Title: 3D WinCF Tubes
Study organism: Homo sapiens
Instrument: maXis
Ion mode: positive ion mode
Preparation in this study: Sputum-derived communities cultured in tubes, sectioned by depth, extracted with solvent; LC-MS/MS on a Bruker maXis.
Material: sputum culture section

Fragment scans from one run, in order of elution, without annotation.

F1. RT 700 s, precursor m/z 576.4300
79.0481:0.16;
151.1095:0.19;
247.8130:0.15;
254.2790:0.17;
268.3199:0.15;
309.3232:0.17;
319.2644:0.20;
351.1821:0.22;
365.2556:0.17;
463.2998:0.37;
464.3485:0.16;
495.1666:0.17;
536.9743:0.17;
576.4286:1.00

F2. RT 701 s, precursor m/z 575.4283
133.0835:0.09;
161.1354:0.07;
181.0494:0.09;
183.0557:0.07;
235.1339:0.07;
282.2838:0.07;
353.1696:0.07;
463.3075:0.25;
523.9406:0.08;
558.5576:0.07;
572.1446:0.08;
573.3629:0.11;
573.5829:0.09;
575.4291:1.00

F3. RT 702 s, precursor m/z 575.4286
64.0448:0.09;
99.0411:0.09;
110.0664:0.09;
133.0818:0.11;
149.0126:0.09;
166.0525:0.09;
264.2672:0.10;
351.1740:0.24;
390.9723:0.10;
405.0142:0.11;
463.3024:0.23;
464.2987:0.16;
572.5438:0.09;
575.4268:1.00

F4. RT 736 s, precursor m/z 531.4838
107.9657:0.13;
133.0877:0.12;
152.1004:0.16;
197.1319:0.14;
200.0818:0.16;
213.0481:0.17;
217.1179:0.14;
254.1264:0.17;
493.4553:0.16;
512.5085:0.13;
529.3494:0.12;
529.4180:0.14;
529.5506:0.22;
531.4858:1.00

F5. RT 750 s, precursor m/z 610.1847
147.0634:0.19;
221.0868:0.22;
225.0413:0.28;
239.0955:0.46;
240.0975:0.29;
266.9996:0.28;
281.0502:0.20;
285.0097:0.36;
299.0622:0.49;
355.0700:1.00;
356.0708:0.47;
357.0705:0.28;
416.0360:0.20;
419.0001:0.22

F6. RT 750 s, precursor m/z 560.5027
163.0003:0.08;
245.0356:0.07;
248.1290:0.08;
264.2650:0.09;
265.2628:0.08;
278.2567:0.08;
283.2562:0.08;
316.2771:0.09;
366.9708:0.09;
394.2490:0.08;
499.0400:0.08;
558.4240:0.11;
558.5656:0.09;
560.5052:1.00

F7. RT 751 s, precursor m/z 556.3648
115.0752:0.63;
133.0787:0.52;
157.1156:0.64;
199.1412:0.61;
265.2741:0.46;
283.1659:0.53;
287.0594:0.47;
290.1731:0.50;
330.2757:0.47;
333.1833:0.54;
411.2787:0.58;
510.5042:0.52;
530.6224:0.53;
554.5544:1.00

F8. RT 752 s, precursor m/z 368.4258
96.9240:0.15;
124.0908:0.08;
129.0668:0.09;
136.0722:0.13;
141.1223:0.11;
149.0737:0.08;
176.0665:0.10;
191.1033:0.08;
203.1138:0.13;
213.0489:0.09;
243.1106:0.08;
311.3477:0.08;
324.3270:0.11;
368.4259:1.00

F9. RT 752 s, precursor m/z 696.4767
87.0440:0.19;
99.0788:0.11;
163.0844:0.10;
170.1117:0.10;
242.2714:0.09;
259.0724:0.11;
292.3040:0.10;
311.2977:0.24;
384.3324:0.09;
560.5043:1.00;
561.5067:0.40;
562.5214:0.12;
627.3448:0.09;
694.6262:0.21

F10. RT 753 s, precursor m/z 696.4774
82.0651:0.08;
119.0846:0.08;
200.9493:0.10;
233.1659:0.09;
291.2208:0.08;
292.2960:0.08;
319.2043:0.10;
369.3552:0.14;
560.2159:0.08;
560.5026:1.00;
561.5005:0.39;
639.6473:0.08;
692.6843:0.11;
694.6239:0.18

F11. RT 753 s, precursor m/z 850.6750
79.0411:0.10;
87.0439:0.15;
118.0909:0.10;
146.9792:0.12;
171.1347:0.10;
223.1349:0.10;
243.9406:0.10;
369.1528:0.10;
371.7621:0.14;
560.5007:0.14;
657.7162:0.11;
846.5994:0.12;
847.6177:0.15;
850.6688:1.00

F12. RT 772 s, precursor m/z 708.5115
184.0729:0.25;
495.2701:0.44;
496.2733:0.24;
510.5540:0.19;
551.3308:1.00;
552.3341:0.40;
553.3290:0.19;
591.4850:0.19;
607.3935:0.58;
608.3931:0.39;
609.3965:0.14;
663.4568:0.99;
664.4540:0.55;
665.4626:0.36

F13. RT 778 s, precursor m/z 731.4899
112.1195:0.05;
161.0644:0.05;
184.0706:0.08;
308.1945:0.05;
496.2546:0.05;
592.5005:0.06;
607.3874:0.07;
617.4994:0.08;
685.4325:0.08;
686.4393:0.81;
687.4423:1.00;
687.5184:0.06;
688.4455:0.31;
689.4480:0.05

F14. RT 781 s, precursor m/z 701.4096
56.0526:0.11;
80.9469:0.12;
87.0438:0.13;
123.0387:0.12;
163.0713:0.13;
182.0643:0.13;
184.0734:1.00;
185.0781:0.20;
214.2222:0.13;
235.0632:0.13;
310.2782:0.11;
551.3345:0.13;
602.4910:0.12;
606.5623:0.13

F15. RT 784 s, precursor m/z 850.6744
86.0951:0.18;
88.0464:0.15;
153.0289:0.16;
184.0733:0.28;
189.1118:0.27;
190.1254:0.17;
220.9252:0.16;
233.1780:0.16;
299.0545:0.16;
601.5261:0.24;
721.4711:0.18;
780.5497:0.30;
808.0034:0.19;
850.6732:1.00
